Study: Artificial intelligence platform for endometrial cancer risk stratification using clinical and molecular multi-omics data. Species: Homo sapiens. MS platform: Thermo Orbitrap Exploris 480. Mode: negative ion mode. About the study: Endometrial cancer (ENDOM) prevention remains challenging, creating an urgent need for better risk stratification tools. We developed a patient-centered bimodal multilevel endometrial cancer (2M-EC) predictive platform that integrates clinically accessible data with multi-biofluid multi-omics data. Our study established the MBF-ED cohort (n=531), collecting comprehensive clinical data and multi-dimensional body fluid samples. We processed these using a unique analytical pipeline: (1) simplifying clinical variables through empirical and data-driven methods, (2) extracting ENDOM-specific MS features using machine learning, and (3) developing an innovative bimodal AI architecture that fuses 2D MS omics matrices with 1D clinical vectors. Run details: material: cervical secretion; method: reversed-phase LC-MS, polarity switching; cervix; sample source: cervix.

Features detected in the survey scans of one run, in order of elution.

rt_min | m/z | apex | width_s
10.38 | 814.561 | 7.1e5 | 13
10.38 | 767.542 | 7.1e5 | 9
10.38 | 79.957 | 4.5e5 | 5
10.38 | 901.543 | 3.9e5 | 9
10.38 | 571.498 | 3.7e5 | 4
10.39 | 96.960 | 3.0e6 | 5
10.39 | 840.576 | 2.1e6 | 7
10.39 | 746.513 | 1.5e6 | 6
10.39 | 816.526 | 7.7e5 | 6
10.39 | 940.537 | 4.3e5 | 3
10.39 | 431.293 | 4.2e5 | 4
10.39 | 890.589 | 3.8e5 | 6
10.40 | 493.335 | 2.2e6 | 5
10.40 | 854.496 | 5.0e5 | 5
10.40 | 826.560 | 3.3e5 | 7
10.41 | 790.540 | 2.3e6 | 9
10.41 | 840.530 | 1.6e6 | 6
10.41 | 491.341 | 1.4e6 | 3
10.41 | 554.337 | 9.6e5 | 3
10.41 | 433.263 | 6.4e5 | 3
10.41 | 964.537 | 6.0e5 | 7
10.41 | 96.396 | 4.8e5 | 7
10.41 | 158.967 | 3.9e5 | 10
10.41 | 527.318 | 3.4e5 | 3
10.42 | 369.337 | 2.7e5 | 5
10.43 | 850.560 | 3.3e5 | 5
10.44 | 102.932 | 3.0e6 | 25
10.44 | 720.497 | 2.6e6 | 4
10.44 | 793.501 | 2.5e6 | 5
10.44 | 118.927 | 6.9e5 | 13
10.44 | 439.379 | 5.5e5 | 4
10.44 | 283.257 | 4.4e5 | 23
10.44 | 158.984 | 4.2e5 | 20
10.44 | 701.511 | 2.8e5 | 9
10.44 | 808.043 | 2.6e5 | 5
10.45 | 507.351 | 7.9e5 | 5
10.45 | 857.601 | 5.1e5 | 11
10.46 | 90.060 | 1.1e6 | 4
10.46 | 165.041 | 2.8e5 | 5
10.48 | 90.171 | 5.3e5 | 10
10.48 | 815.564 | 3.7e5 | 13
10.48 | 806.573 | 2.6e5 | 9
10.49 | 723.496 | 2.3e6 | 9
10.49 | 112.986 | 1.8e6 | 7
10.49 | 817.537 | 1.7e6 | 21
10.49 | 795.514 | 1.3e6 | 18
10.49 | 100.929 | 6.9e5 | 20
10.49 | 405.263 | 4.8e5 | 5
10.49 | 158.967 | 4.4e5 | 15
10.49 | 98.619 | 3.7e5 | 6
10.49 | 805.570 | 2.9e5 | 10
10.50 | 762.541 | 1.9e6 | 7
10.50 | 923.605 | 1.5e6 | 4
10.50 | 860.610 | 1.2e6 | 4
10.50 | 736.524 | 6.0e5 | 7
10.50 | 404.761 | 5.7e5 | 9
10.50 | 685.528 | 5.4e5 | 13
10.50 | 896.584 | 4.2e5 | 10
10.51 | 79.957 | 3.7e5 | 4
10.52 | 117.919 | 1.5e6 | 10
10.52 | 743.486 | 1.0e6 | 7
10.52 | 100.926 | 8.9e5 | 9
10.52 | 759.565 | 4.3e5 | 11
10.52 | 233.931 | 3.3e5 | 26
10.52 | 830.496 | 2.6e5 | 7
10.53 | 722.514 | 6.1e5 | 5
10.53 | 118.993 | 6.0e5 | 68
10.53 | 490.357 | 5.7e5 | 5
10.53 | 798.542 | 4.5e5 | 4
10.53 | 686.531 | 3.5e5 | 7
10.53 | 82.057 | 2.6e5 | 3
10.54 | 82.947 | 1.2e6 | 4
10.54 | 391.358 | 9.7e5 | 5
10.54 | 83.058 | 5.7e5 | 4
10.54 | 327.233 | 4.2e5 | 5
10.54 | 85.501 | 4.1e5 | 5
10.54 | 134.922 | 3.5e5 | 36
10.54 | 910.453 | 2.9e5 | 7
10.55 | 846.438 | 9.8e5 | 4
10.55 | 809.511 | 3.5e5 | 5
10.56 | 913.581 | 1.5e6 | 7
10.56 | 647.500 | 3.3e5 | 4
10.57 | 395.389 | 2.1e6 | 6
10.57 | 94.981 | 1.8e6 | 86
10.57 | 778.576 | 6.4e5 | 6
10.57 | 794.502 | 5.7e5 | 5
10.57 | 855.502 | 3.5e5 | 15
10.57 | 558.461 | 3.4e5 | 5
10.59 | 113.926 | 2.4e6 | 4
10.59 | 842.540 | 5.1e5 | 5
10.59 | 966.551 | 3.0e5 | 8
10.59 | 711.479 | 2.6e5 | 11
10.60 | 866.591 | 2.1e6 | 9
10.60 | 792.554 | 1.2e6 | 8
10.60 | 895.580 | 4.9e5 | 11
10.60 | 831.500 | 4.7e5 | 7
10.60 | 853.572 | 3.6e5 | 12
10.60 | 675.369 | 3.6e5 | 4
10.61 | 857.518 | 1.7e6 | 6
10.61 | 121.029 | 1.6e6 | 13
